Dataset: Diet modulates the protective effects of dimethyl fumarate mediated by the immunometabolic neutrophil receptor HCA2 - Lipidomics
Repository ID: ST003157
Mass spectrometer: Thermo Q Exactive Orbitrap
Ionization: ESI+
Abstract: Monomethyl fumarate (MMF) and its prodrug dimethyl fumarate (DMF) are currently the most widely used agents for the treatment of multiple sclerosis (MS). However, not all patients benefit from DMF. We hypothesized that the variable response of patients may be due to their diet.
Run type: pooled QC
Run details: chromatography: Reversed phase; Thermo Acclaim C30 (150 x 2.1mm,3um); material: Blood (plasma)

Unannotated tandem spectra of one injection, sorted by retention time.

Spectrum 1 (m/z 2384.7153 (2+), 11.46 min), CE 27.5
picco 603.5388: 116 / picco 625.5180: 594 / picco 626.5186: 277 / picco 627.5298: 61 / picco 638.5356: 59 / picco 749.5137: 624 / picco 750.5175: 303 / picco 751.5139: 84 / picco 787.5950: 54 / picco 808.5840: 1000 / picco 809.5856: 505 / picco 810.5931: 122 / picco 812.5198: 78 / picco 1594.2031: 62 / picco 1598.1166: 75 / picco 2440.4595: 64 / picco 2545.5642: 62 / picco 3147.3804: 75

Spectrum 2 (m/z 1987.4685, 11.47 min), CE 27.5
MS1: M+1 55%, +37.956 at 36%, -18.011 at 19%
picco 144.7840: 47 / picco 146.9823: 466 / picco 184.0743: 218 / picco 198.0906: 78 / picco 220.5001: 48 / picco 237.0583: 58 / picco 252.6269: 56 / picco 541.0726: 72 / picco 558.4852: 74 / picco 603.5421: 206 / picco 625.5200: 1000 / picco 626.5261: 260 / picco 648.5728: 83 / picco 749.5114: 571 / picco 750.5177: 156 / picco 808.5833: 730 / picco 809.5984: 148 / picco 1865.5100: 109

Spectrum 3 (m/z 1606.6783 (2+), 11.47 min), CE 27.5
picco 381.0079: 79 / picco 517.3636: 77 / picco 603.5410: 233 / picco 625.5189: 1000 / picco 626.5272: 298 / picco 637.5220: 136 / picco 649.5126: 355 / picco 650.5240: 129 / picco 749.5105: 780 / picco 750.5233: 209 / picco 761.5199: 103 / picco 773.5228: 118 / picco 786.6109: 86 / picco 808.5850: 961 / picco 809.5926: 279 / picco 832.5922: 274 / picco 1440.4615: 111 / picco 1452.0414: 92

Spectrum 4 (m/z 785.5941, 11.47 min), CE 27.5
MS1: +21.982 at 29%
picco 91.9528: 166 / picco 184.0740: 1000 / picco 185.0773: 48

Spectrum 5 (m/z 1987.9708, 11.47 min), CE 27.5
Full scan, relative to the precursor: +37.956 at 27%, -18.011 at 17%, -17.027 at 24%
picco 146.9822: 400 / picco 184.0732: 150 / picco 187.3952: 37 / picco 198.0899: 98 / picco 226.4334: 38 / picco 231.9498: 40 / picco 275.0802: 43 / picco 521.6412: 47 / picco 595.2987: 59 / picco 603.5346: 210 / picco 625.5187: 1000 / picco 626.5220: 224 / picco 749.5133: 449 / picco 750.5204: 108 / picco 808.5821: 472 / picco 809.5909: 143 / picco 810.5945: 66 / picco 1061.8291: 59

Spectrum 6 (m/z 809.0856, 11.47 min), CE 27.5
picco 81.0702: 35 / picco 86.0967: 307 / picco 146.9823: 1000 / picco 184.0742: 119 / picco 465.2382: 34 / picco 603.5374: 188 / picco 625.5192: 413 / picco 626.5221: 58 / picco 749.5115: 79

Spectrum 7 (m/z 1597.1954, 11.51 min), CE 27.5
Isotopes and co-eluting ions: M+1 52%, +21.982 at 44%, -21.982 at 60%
picco 125.0003: 32 / picco 146.9821: 196 / picco 184.0739: 1000 / picco 185.0778: 55 / picco 198.0897: 31 / picco 603.5404: 35 / picco 604.5464: 41 / picco 625.5186: 188 / picco 626.5200: 160 / picco 627.5250: 87 / picco 749.5129: 89 / picco 750.5156: 102 / picco 751.5150: 75 / picco 808.5818: 63 / picco 809.5885: 80 / picco 810.5962: 70

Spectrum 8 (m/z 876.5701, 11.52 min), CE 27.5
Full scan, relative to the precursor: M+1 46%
picco 81.0702: 35 / picco 86.0967: 365 / picco 91.9508: 52 / picco 146.9822: 1000 / picco 465.2374: 37 / picco 603.5347: 223 / picco 625.5185: 844 / picco 749.5119: 372 / picco 808.5851: 301

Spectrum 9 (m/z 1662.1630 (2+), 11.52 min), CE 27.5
picco 235.9857: 41 / picco 264.6578: 42 / picco 270.4681: 44 / picco 286.8654: 47 / picco 568.0317: 56 / picco 603.5375: 160 / picco 625.5198: 667 / picco 749.5095: 590 / picco 750.5128: 73 / picco 808.5856: 1000 / picco 809.5915: 77 / picco 1209.3906: 54 / picco 1594.1930: 72 / picco 1917.7391: 71 / picco 3273.5818: 74

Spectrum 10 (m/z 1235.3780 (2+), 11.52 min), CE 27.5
picco 198.0903: 50 / picco 255.6454: 35 / picco 421.6264: 38 / picco 434.3774: 43 / picco 603.5402: 158 / picco 604.5430: 108 / picco 625.5178: 997 / picco 626.5198: 351 / picco 741.7819: 54 / picco 749.5122: 703 / picco 750.5151: 282 / picco 808.5847: 1000 / picco 809.5904: 392

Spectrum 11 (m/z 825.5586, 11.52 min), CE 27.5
picco 86.0966: 70 / picco 162.9562: 59 / picco 184.0739: 1000 / picco 185.0774: 129

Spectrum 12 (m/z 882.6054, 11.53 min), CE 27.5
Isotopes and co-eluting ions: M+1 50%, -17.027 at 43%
picco 91.9489: 1000 / picco 91.9551: 460 / picco 114.9773: 205 / picco 154.1919: 204 / picco 175.1991: 218 / picco 276.8484: 194 / picco 290.7801: 198 / picco 454.7002: 188 / picco 520.5346: 198 / picco 785.4382: 194 / picco 814.5290: 245

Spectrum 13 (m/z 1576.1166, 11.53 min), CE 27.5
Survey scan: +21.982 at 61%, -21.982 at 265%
picco 146.9826: 192 / picco 184.0739: 1000 / picco 185.0765: 171 / picco 186.0771: 65 / picco 198.0906: 52 / picco 547.5423: 42 / picco 603.5413: 116 / picco 625.5179: 420 / picco 749.5140: 203 / picco 808.5905: 173 / picco 888.9913: 60

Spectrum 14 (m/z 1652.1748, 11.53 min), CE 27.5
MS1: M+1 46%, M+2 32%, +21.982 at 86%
picco 121.3404: 45 / picco 126.7375: 46 / picco 129.2083: 54 / picco 139.9382: 52 / picco 146.9820: 221 / picco 184.0738: 1000 / picco 215.1842: 73 / picco 275.7720: 85 / picco 278.9285: 95 / picco 335.5767: 93 / picco 506.7572: 94 / picco 603.5413: 100 / picco 625.5208: 271 / picco 808.5889: 262

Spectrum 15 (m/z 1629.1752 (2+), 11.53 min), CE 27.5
picco 267.1577: 89 / picco 346.6718: 93 / picco 371.4822: 81 / picco 546.0275: 93 / picco 603.5384: 176 / picco 625.5202: 737 / picco 626.5248: 333 / picco 749.5131: 622 / picco 750.5178: 136 / picco 808.5847: 1000 / picco 809.5941: 440 / picco 1297.7701: 121 / picco 1597.5306: 119 / picco 1742.2321: 113 / picco 2001.9880: 129

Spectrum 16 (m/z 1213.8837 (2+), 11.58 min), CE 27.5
picco 603.5396: 222 / picco 625.5187: 1000 / picco 626.5245: 468 / picco 649.5197: 478 / picco 650.5225: 210 / picco 749.5118: 720 / picco 750.5210: 290 / picco 773.5097: 154 / picco 808.5881: 837 / picco 809.5920: 323 / picco 824.7014: 138 / picco 830.4441: 144 / picco 832.5737: 142 / picco 873.2761: 155 / picco 1243.0615: 167 / picco 2020.3888: 188 / picco 2193.7932: 177 / picco 2361.1780: 165

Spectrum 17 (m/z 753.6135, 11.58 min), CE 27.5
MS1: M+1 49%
picco 91.9510: 132 / picco 184.0739: 1000

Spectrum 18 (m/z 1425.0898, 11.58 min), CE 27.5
picco 146.9823: 1000 / picco 156.8704: 161 / picco 591.5774: 167 / picco 603.5394: 245 / picco 625.5231: 855 / picco 625.6066: 182 / picco 749.5099: 363 / picco 808.5907: 395 / picco 809.5725: 173 / picco 1385.2505: 178

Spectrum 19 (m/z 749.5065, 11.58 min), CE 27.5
picco 146.9823: 35 / picco 184.0740: 1000 / picco 185.0775: 150

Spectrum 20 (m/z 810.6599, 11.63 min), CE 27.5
picco 86.0967: 51 / picco 146.9822: 44 / picco 184.0740: 1000

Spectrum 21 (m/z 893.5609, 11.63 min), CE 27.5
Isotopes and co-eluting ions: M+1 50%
picco 62.9275: 119 / picco 78.1137: 121 / picco 86.0968: 564 / picco 86.1156: 178 / picco 91.9499: 618 / picco 97.0852: 145 / picco 116.9812: 165 / picco 146.9819: 1000 / picco 311.3865: 155 / picco 337.7804: 156 / picco 442.4375: 145 / picco 625.5158: 764 / picco 710.5737: 566 / picco 749.5095: 290 / picco 808.5817: 366

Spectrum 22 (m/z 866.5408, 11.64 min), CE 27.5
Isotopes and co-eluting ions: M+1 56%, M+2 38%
picco 81.8735: 125 / picco 85.9451: 140 / picco 86.0968: 423 / picco 91.9473: 266 / picco 91.9532: 461 / picco 146.9826: 449 / picco 184.0739: 1000 / picco 185.0777: 191 / picco 270.0107: 170 / picco 523.5681: 148 / picco 625.5172: 560 / picco 628.2934: 200 / picco 749.5130: 191 / picco 808.5800: 289

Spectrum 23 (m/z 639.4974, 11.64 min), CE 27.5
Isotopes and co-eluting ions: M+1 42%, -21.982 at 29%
picco 91.9480: 420 / picco 91.9536: 664 / picco 110.1165: 188 / picco 291.9926: 209 / picco 293.9987: 249 / picco 639.4974: 1000

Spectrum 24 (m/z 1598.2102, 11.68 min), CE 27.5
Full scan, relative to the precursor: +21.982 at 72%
picco 124.9998: 30 / picco 184.0739: 1000

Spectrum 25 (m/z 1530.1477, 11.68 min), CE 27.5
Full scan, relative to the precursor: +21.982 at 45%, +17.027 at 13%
picco 125.0003: 30 / picco 184.0740: 1000

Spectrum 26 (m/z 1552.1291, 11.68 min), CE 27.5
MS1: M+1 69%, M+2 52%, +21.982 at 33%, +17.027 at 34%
picco 130.6765: 70 / picco 144.1592: 93 / picco 146.9817: 482 / picco 154.5812: 100 / picco 183.2476: 105 / picco 184.0739: 369 / picco 226.1949: 113 / picco 329.7333: 129 / picco 331.1016: 123 / picco 338.4104: 131 / picco 603.5367: 354 / picco 625.5161: 1000 / picco 749.5124: 567 / picco 808.5906: 433

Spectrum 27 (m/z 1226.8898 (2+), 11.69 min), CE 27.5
picco 301.1366: 125 / picco 585.3742: 143 / picco 625.5214: 808 / picco 626.5253: 311 / picco 651.5346: 249 / picco 652.5414: 194 / picco 675.5320: 842 / picco 676.5422: 357 / picco 749.5127: 616 / picco 775.5289: 213 / picco 799.5285: 397 / picco 800.5295: 216 / picco 808.5871: 1000 / picco 809.5872: 215 / picco 858.6011: 175 / picco 859.6021: 245 / picco 1283.0171: 185 / picco 1795.4319: 156

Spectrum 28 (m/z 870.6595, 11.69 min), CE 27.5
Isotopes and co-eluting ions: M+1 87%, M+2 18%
picco 86.0967: 99 / picco 91.9491: 61 / picco 146.9825: 31 / picco 184.0741: 1000 / picco 687.5333: 60

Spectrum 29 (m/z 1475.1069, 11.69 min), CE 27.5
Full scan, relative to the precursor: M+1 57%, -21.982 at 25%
picco 146.9827: 758 / picco 163.0574: 527 / picco 163.1437: 558 / picco 191.9360: 520 / picco 625.5191: 1000 / picco 644.0394: 687 / picco 675.5364: 625 / picco 724.6463: 667 / picco 1266.5117: 694

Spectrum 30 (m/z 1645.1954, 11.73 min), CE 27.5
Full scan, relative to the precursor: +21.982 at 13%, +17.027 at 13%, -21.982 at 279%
picco 146.9822: 872 / picco 184.0738: 402 / picco 603.5399: 140 / picco 625.5189: 633 / picco 626.5244: 264 / picco 649.5189: 121 / picco 651.5327: 297 / picco 675.5356: 1000 / picco 676.5381: 533 / picco 749.5128: 235 / picco 750.5129: 106 / picco 775.5317: 180 / picco 799.5251: 459 / picco 800.5352: 202 / picco 808.5805: 173 / picco 809.5881: 173 / picco 858.6023: 247 / picco 859.6033: 137

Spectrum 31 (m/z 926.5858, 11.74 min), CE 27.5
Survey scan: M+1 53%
picco 75.0588: 48 / picco 86.0967: 223 / picco 91.9533: 93 / picco 146.9825: 342 / picco 653.5539: 109 / picco 675.5347: 1000 / picco 799.5269: 304 / picco 858.6027: 111

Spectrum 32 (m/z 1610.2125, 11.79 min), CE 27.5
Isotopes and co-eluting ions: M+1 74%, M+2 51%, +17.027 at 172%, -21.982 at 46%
picco 146.9821: 77 / picco 184.0739: 1000 / picco 651.5349: 102 / picco 775.5330: 46

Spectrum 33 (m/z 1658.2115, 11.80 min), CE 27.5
picco 146.9822: 531 / picco 184.0738: 1000 / picco 198.0888: 89 / picco 355.0110: 44 / picco 606.6810: 51 / picco 625.5223: 122 / picco 629.5556: 132 / picco 651.5327: 639 / picco 652.5400: 133 / picco 653.5529: 82 / picco 675.5338: 576 / picco 676.5399: 168 / picco 775.5200: 253 / picco 799.5329: 135 / picco 800.5305: 128 / picco 834.5949: 248 / picco 835.6005: 65 / picco 858.5933: 92

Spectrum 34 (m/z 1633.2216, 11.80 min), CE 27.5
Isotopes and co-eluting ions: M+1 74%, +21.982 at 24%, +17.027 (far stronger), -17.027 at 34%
picco 146.9822: 154 / picco 184.0738: 1000 / picco 185.0775: 46 / picco 198.0903: 69 / picco 613.5236: 57 / picco 651.5314: 146 / picco 652.5467: 50 / picco 675.5365: 105 / picco 676.5435: 59 / picco 737.5098: 48 / picco 775.5345: 61 / picco 796.5974: 36 / picco 799.5234: 45 / picco 800.5400: 40 / picco 834.6085: 42 / picco 942.4494: 32 / picco 1199.9938: 32 / picco 1600.5245: 33

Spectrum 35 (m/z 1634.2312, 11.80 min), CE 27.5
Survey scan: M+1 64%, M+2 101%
picco 146.9823: 215 / picco 184.0739: 1000 / picco 185.0773: 52 / picco 198.0901: 43 / picco 625.5179: 46 / picco 629.5561: 35 / picco 651.5352: 185 / picco 652.5332: 119 / picco 653.5513: 37 / picco 675.5358: 184 / picco 676.5422: 54 / picco 677.5479: 34 / picco 727.4620: 33 / picco 775.5311: 78 / picco 776.5244: 39 / picco 799.5317: 79 / picco 834.6041: 92

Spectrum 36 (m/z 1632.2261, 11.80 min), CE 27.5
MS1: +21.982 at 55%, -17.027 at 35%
picco 124.9999: 32 / picco 146.9823: 163 / picco 184.0739: 1000 / picco 198.0897: 55 / picco 409.5205: 34 / picco 591.5389: 49 / picco 613.5204: 74 / picco 651.5382: 115 / picco 675.5333: 148 / picco 711.4921: 31 / picco 775.5294: 52 / picco 796.5876: 51 / picco 799.5222: 73 / picco 834.5985: 38 / picco 858.6064: 44

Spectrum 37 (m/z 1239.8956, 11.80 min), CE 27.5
picco 86.0967: 412 / picco 91.9489: 128 / picco 91.9546: 92 / picco 146.9823: 1000 / picco 188.0089: 81 / picco 517.1148: 84 / picco 592.2619: 83 / picco 625.5153: 274 / picco 629.5487: 112 / picco 651.5333: 421 / picco 653.5502: 106 / picco 675.5375: 432 / picco 676.5343: 129 / picco 718.2004: 97 / picco 775.5229: 283 / picco 799.5213: 120 / picco 834.5987: 153 / picco 919.9598: 91

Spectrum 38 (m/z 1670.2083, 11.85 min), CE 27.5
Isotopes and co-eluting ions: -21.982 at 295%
picco 146.9823: 471 / picco 184.0737: 42 / picco 198.0893: 78 / picco 491.2616: 31 / picco 629.5547: 139 / picco 651.5350: 807 / picco 652.5392: 44 / picco 653.5522: 135 / picco 675.5344: 1000 / picco 676.5404: 52 / picco 775.5273: 319 / picco 799.5286: 453 / picco 834.5993: 274 / picco 858.6029: 305

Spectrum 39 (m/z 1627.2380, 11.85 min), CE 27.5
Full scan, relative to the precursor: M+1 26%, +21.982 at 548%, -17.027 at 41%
picco 146.9818: 34 / picco 184.0740: 1000 / picco 185.0775: 147 / picco 186.0786: 49 / picco 651.5403: 33

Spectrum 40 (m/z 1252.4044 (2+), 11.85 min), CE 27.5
picco 198.0898: 42 / picco 491.2538: 58 / picco 629.5536: 176 / picco 651.5349: 1000 / picco 652.5370: 285 / picco 653.5516: 97 / picco 675.5345: 717 / picco 676.5339: 213 / picco 775.5273: 608 / picco 776.5281: 163 / picco 799.5264: 349 / picco 800.5332: 159 / picco 834.6014: 591 / picco 835.6024: 171 / picco 858.6004: 311 / picco 859.6064: 107 / picco 1677.3213: 37 / picco 2139.0793: 38

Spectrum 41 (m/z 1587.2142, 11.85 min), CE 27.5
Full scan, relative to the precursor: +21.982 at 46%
picco 184.0739: 1000 / picco 185.0771: 53

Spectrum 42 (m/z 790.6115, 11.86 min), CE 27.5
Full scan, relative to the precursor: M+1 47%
picco 86.0967: 35 / picco 184.0740: 1000

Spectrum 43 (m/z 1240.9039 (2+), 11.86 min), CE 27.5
picco 198.0895: 44 / picco 625.5212: 50 / picco 629.5511: 169 / picco 630.5610: 58 / picco 651.4243: 42 / picco 651.5345: 1000 / picco 652.5366: 307 / picco 675.5360: 72 / picco 676.5391: 62 / picco 775.5278: 551 / picco 776.5340: 199 / picco 799.5261: 40 / picco 800.5331: 33 / picco 809.5888: 30 / picco 834.6010: 664 / picco 835.6049: 251

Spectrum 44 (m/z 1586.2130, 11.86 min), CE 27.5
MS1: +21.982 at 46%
picco 184.0740: 1000

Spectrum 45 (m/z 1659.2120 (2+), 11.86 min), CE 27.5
picco 629.5537: 207 / picco 630.5573: 102 / picco 651.5356: 1000 / picco 652.5402: 444 / picco 653.5452: 127 / picco 675.5360: 638 / picco 676.5408: 322 / picco 677.5452: 68 / picco 775.5278: 803 / picco 776.5294: 337 / picco 799.5215: 327 / picco 800.5306: 148 / picco 808.5849: 70 / picco 834.6029: 951 / picco 835.6024: 358 / picco 836.6166: 95 / picco 858.6080: 362 / picco 859.6045: 217

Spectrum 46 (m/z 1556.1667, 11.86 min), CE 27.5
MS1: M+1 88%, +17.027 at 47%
picco 124.9996: 35 / picco 184.0740: 1000

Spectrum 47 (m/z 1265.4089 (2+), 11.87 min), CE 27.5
picco 629.5540: 138 / picco 651.5350: 455 / picco 652.5358: 251 / picco 653.5599: 91 / picco 654.5585: 80 / picco 675.5353: 1000 / picco 676.5388: 603 / picco 677.5464: 159 / picco 775.5295: 227 / picco 776.5366: 152 / picco 799.5285: 493 / picco 800.5342: 293 / picco 834.6055: 235 / picco 835.6068: 213 / picco 858.6024: 418 / picco 859.6044: 281 / picco 2136.3259: 88 / picco 2234.6077: 80

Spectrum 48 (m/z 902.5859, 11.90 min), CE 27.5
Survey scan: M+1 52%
picco 86.0967: 314 / picco 91.9480: 43 / picco 91.9545: 60 / picco 146.9823: 879 / picco 491.2540: 38 / picco 629.5540: 219 / picco 651.5345: 1000 / picco 775.5262: 408 / picco 834.6011: 253

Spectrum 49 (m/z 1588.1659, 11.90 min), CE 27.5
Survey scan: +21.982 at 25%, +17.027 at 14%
picco 125.0002: 37 / picco 184.0739: 1000 / picco 185.0775: 60

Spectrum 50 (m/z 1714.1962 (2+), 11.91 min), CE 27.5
picco 331.7070: 63 / picco 629.5527: 103 / picco 651.5347: 816 / picco 652.5380: 138 / picco 655.0956: 81 / picco 675.5363: 188 / picco 775.5278: 635 / picco 834.6019: 1000 / picco 835.6049: 130 / picco 846.3258: 87 / picco 858.5959: 165 / picco 1496.5936: 101 / picco 3372.1677: 105

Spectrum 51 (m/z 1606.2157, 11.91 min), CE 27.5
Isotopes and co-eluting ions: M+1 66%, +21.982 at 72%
picco 146.9819: 121 / picco 184.0740: 1000 / picco 236.7338: 45 / picco 281.4295: 40 / picco 304.8008: 40 / picco 479.7434: 46 / picco 1178.6398: 71 / picco 1281.0481: 58 / picco 1379.3414: 62

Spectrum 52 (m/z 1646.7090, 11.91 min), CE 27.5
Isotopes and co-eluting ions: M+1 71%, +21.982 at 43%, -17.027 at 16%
picco 146.9822: 426 / picco 184.0740: 157 / picco 198.0901: 59 / picco 491.2544: 53 / picco 629.5523: 221 / picco 651.5346: 1000 / picco 652.5389: 146 / picco 675.5392: 37 / picco 676.5391: 31 / picco 775.5269: 477 / picco 776.5297: 59 / picco 834.6011: 375 / picco 835.6019: 67

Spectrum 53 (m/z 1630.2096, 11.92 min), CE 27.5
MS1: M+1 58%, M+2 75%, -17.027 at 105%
picco 120.4986: 51 / picco 139.6749: 50 / picco 146.9817: 326 / picco 184.0740: 1000 / picco 198.0893: 88 / picco 202.2570: 54 / picco 228.9300: 74 / picco 300.6849: 73 / picco 546.6321: 80 / picco 651.5364: 253 / picco 652.5408: 126 / picco 653.5432: 106 / picco 675.5430: 113 / picco 834.6041: 197 / picco 835.5984: 91 / picco 1252.1719: 112 / picco 1484.5466: 104 / picco 1524.9248: 109

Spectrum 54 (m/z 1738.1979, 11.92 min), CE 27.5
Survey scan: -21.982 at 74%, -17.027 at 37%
picco 146.9822: 770 / picco 310.2810: 160 / picco 340.9435: 158 / picco 376.1880: 175 / picco 629.5528: 276 / picco 630.8706: 203 / picco 650.0035: 170 / picco 651.5366: 914 / picco 652.5347: 372 / picco 675.5308: 1000 / picco 676.5422: 554 / picco 775.5334: 412 / picco 776.5331: 179 / picco 796.8975: 191 / picco 799.5315: 528 / picco 800.5353: 233 / picco 834.6018: 369 / picco 858.6053: 436

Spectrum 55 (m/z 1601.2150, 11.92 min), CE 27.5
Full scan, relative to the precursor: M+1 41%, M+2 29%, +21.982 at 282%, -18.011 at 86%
picco 123.7701: 31 / picco 132.7888: 32 / picco 137.3359: 39 / picco 146.9818: 112 / picco 151.1613: 36 / picco 157.6943: 33 / picco 161.1130: 38 / picco 183.4462: 39 / picco 184.0740: 1000 / picco 185.0768: 145 / picco 227.6637: 52 / picco 311.2099: 63 / picco 396.8810: 54 / picco 556.6744: 54 / picco 651.5389: 181 / picco 775.5335: 107 / picco 1445.0117: 76 / picco 1536.0227: 69

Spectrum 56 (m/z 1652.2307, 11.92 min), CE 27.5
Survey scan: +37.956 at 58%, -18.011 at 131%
picco 146.9825: 226 / picco 148.6430: 37 / picco 161.7180: 41 / picco 184.0739: 1000 / picco 185.0771: 138 / picco 186.0784: 45 / picco 187.5239: 34 / picco 198.0894: 49 / picco 219.7901: 39 / picco 227.8535: 44 / picco 506.5946: 63 / picco 651.5330: 257 / picco 652.5468: 93 / picco 653.5563: 59 / picco 675.5386: 184 / picco 757.5178: 89 / picco 775.5281: 74 / picco 858.6171: 69

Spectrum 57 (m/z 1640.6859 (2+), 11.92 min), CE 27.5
picco 249.0554: 166 / picco 279.4832: 159 / picco 347.3307: 167 / picco 353.3546: 156 / picco 356.5282: 178 / picco 612.6891: 193 / picco 625.5156: 218 / picco 651.5327: 1000 / picco 652.5382: 475 / picco 653.5472: 254 / picco 675.5364: 373 / picco 775.5314: 536 / picco 776.5343: 454 / picco 799.5302: 348 / picco 834.6107: 897 / picco 835.6064: 431 / picco 2294.3940: 241 / picco 2974.7988: 252

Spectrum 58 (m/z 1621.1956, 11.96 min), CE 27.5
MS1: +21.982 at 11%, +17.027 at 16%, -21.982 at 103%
picco 146.9822: 1000 / picco 184.0742: 622 / picco 604.5338: 143 / picco 625.5199: 748 / picco 626.5236: 474 / picco 629.5560: 247 / picco 651.5333: 933 / picco 652.5402: 620 / picco 749.5132: 358 / picco 750.5181: 316 / picco 775.5312: 442 / picco 776.5375: 287 / picco 808.5947: 342 / picco 809.5923: 284 / picco 834.6049: 336 / picco 835.6093: 169 / picco 1008.5864: 182 / picco 1234.4640: 144

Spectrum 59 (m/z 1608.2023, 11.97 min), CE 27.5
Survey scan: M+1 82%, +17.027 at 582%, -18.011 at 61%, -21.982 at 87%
picco 113.2853: 44 / picco 126.7470: 44 / picco 132.8716: 42 / picco 146.9824: 475 / picco 166.5420: 57 / picco 178.9328: 54 / picco 184.0740: 1000 / picco 185.0773: 92 / picco 262.9764: 65 / picco 435.3753: 97 / picco 492.8430: 77 / picco 535.5814: 90 / picco 613.5132: 168 / picco 651.5400: 395 / picco 796.5898: 120 / picco 832.2164: 89 / picco 834.6064: 168

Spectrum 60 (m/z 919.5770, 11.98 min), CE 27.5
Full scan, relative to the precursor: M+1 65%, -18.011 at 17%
picco 86.0967: 523 / picco 91.9474: 279 / picco 91.9536: 856 / picco 104.9738: 115 / picco 116.0493: 126 / picco 146.9821: 843 / picco 629.5468: 297 / picco 651.5327: 1000 / picco 775.5212: 486 / picco 834.5890: 285
